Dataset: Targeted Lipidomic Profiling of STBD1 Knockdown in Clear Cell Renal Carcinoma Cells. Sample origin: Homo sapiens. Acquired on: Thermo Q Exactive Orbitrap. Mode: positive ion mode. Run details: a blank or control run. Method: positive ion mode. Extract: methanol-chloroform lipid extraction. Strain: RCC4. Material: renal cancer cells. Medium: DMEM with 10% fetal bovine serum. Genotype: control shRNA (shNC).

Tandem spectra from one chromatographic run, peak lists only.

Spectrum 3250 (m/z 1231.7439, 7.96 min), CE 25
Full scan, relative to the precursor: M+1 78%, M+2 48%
1231.743	999
659.707	18
625.577	16
579.480	34
534.969	16
451.474	16
263.003	16
234.989	15
207.238	15
136.861	52
136.850	27
82.970	20

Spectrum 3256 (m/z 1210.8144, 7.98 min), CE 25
259.169	999
203.107	52

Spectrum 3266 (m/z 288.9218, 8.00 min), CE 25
220.935	386
209.750	54
180.323	51
135.597	50
97.480	110
92.087	48
90.977	999

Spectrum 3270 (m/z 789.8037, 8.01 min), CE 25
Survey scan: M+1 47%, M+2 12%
789.803	999
715.717	77
565.636	93
225.171	54
217.849	30
207.160	145
202.072	40
194.129	37
184.074	99
123.092	85
108.912	30

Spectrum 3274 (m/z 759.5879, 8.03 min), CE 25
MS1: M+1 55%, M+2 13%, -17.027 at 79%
570.548	999
440.055	122
184.073	493
138.919	101
135.118	91
85.919	107

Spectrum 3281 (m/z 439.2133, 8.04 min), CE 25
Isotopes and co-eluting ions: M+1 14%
319.482	73
301.610	70
201.484	67
127.325	74
102.128	999
97.483	407
88.113	400
77.803	68

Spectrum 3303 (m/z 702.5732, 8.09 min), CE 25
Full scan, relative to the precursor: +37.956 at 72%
561.495	30
184.073	999
86.097	32

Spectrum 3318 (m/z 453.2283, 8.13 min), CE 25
166.373	36
103.198	30
102.128	999
101.238	35
97.482	173

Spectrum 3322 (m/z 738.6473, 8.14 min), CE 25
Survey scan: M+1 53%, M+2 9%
184.074	999
86.097	42

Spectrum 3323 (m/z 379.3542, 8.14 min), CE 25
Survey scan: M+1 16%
379.355	999
323.292	21
97.481	16

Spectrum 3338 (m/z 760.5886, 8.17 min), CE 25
701.556	763
577.563	999
184.074	213
146.982	165
86.096	241
77.950	54

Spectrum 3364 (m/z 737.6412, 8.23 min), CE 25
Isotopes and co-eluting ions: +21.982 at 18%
184.074	999
86.097	42

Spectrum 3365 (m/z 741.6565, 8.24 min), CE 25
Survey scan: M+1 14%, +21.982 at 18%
187.082	42
186.078	304
185.077	394
184.074	999
86.097	64

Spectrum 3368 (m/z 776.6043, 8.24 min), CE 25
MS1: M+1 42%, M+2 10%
776.602	382
717.530	839
593.538	170
184.074	999
162.956	832
86.097	479

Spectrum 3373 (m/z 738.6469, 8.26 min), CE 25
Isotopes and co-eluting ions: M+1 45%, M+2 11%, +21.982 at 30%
184.074	999
86.097	37

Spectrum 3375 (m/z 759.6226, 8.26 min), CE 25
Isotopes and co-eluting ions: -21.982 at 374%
759.624	331
701.553	67
700.550	780
577.563	80
576.557	999
184.073	82
146.982	185
86.097	301

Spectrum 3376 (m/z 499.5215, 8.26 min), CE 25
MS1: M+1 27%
499.521	59
275.308	141
257.297	999
245.297	97

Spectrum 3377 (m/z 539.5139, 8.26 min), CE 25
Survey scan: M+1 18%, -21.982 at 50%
539.515	999
418.033	11
322.290	7
302.060	15
301.061	12
300.064	9
299.064	10
102.980	6

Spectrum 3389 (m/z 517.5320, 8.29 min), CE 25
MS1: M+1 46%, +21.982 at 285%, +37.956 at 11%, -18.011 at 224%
499.523	86
486.198	78
275.305	127
257.297	999
245.296	93
79.075	59

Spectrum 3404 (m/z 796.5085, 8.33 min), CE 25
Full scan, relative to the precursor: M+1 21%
728.520	883
669.448	509
609.648	58
589.085	52
579.446	119
579.369	64
569.426	62
545.456	435
523.472	262
451.771	62
385.395	53
232.853	68
184.074	801
170.912	53
146.982	999
116.881	68
107.955	58
86.097	260

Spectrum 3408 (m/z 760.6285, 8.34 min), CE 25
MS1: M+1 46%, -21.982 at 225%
760.629	328
701.556	809
577.563	999
537.571	36
184.073	88
146.982	179
86.097	250
77.950	56

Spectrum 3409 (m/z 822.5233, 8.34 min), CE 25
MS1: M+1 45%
754.536	999
695.462	547
571.470	649
549.488	230
479.290	42
184.073	42
146.982	816
86.097	268

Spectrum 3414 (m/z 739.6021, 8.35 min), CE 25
185.077	120
184.074	999
86.097	41

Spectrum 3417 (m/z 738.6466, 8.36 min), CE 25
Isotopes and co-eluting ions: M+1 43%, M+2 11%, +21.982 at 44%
184.074	999
86.097	38

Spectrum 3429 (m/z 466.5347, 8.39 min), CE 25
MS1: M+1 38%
466.535	999
242.283	5
116.636	10
97.484	21

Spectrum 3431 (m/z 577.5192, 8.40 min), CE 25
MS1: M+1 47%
577.518	999
558.425	24
385.416	23
265.252	116
239.237	114
236.030	23
177.165	24
151.148	30
149.132	59
137.133	44
135.117	113
125.133	23
123.117	97
121.101	104
111.117	80
109.102	225
107.086	51
97.102	195
95.086	346
93.070	34
85.102	166
83.086	200
81.071	248
79.054	20

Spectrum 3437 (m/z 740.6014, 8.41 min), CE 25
186.078	72
185.077	212
184.074	999
86.097	48

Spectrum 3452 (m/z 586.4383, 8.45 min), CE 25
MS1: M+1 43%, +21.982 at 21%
586.439	191
530.376	534
474.314	999
418.251	163

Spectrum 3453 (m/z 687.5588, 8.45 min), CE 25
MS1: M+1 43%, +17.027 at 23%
102.128	999

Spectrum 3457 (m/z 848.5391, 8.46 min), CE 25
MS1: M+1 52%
780.552	999
721.478	576
597.486	705
575.504	221
566.215	44
439.224	34
373.762	31
348.214	32
282.927	31
146.982	799
86.097	343

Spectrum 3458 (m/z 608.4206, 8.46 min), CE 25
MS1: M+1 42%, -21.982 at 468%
608.420	999
552.332	33
496.270	170
495.266	48
440.210	56
439.205	22
322.853	17
270.205	20

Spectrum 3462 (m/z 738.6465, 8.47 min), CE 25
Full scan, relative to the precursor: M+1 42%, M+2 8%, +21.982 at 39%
184.074	999
86.097	38

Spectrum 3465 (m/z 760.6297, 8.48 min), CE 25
760.623	59
701.556	154
577.563	200
186.078	96
185.077	248
184.074	999
146.982	32
86.097	87

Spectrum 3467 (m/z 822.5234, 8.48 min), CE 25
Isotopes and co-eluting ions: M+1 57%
754.536	999
695.463	522
571.470	531
571.384	31
549.488	196
184.073	75
146.982	642
86.097	257

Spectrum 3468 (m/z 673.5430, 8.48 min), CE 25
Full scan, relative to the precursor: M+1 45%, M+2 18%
640.974	33
608.557	32
286.148	35
231.960	38
88.113	999

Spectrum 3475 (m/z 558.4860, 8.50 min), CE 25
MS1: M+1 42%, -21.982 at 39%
558.486	999
97.480	15

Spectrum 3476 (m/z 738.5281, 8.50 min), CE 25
738.529	122
184.073	999
86.097	39

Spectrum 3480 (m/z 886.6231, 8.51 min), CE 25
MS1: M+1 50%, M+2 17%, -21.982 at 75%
886.623	999
724.571	6
347.097	6
283.020	14
207.999	5
184.074	16

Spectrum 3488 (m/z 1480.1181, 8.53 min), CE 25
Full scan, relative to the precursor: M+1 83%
780.552	999
721.479	491
597.486	742
575.505	188
184.073	87
146.982	636
86.097	208

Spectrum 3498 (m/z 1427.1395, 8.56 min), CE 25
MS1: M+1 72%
727.573	942
668.499	999
544.508	600
522.522	47
146.982	239
86.097	238
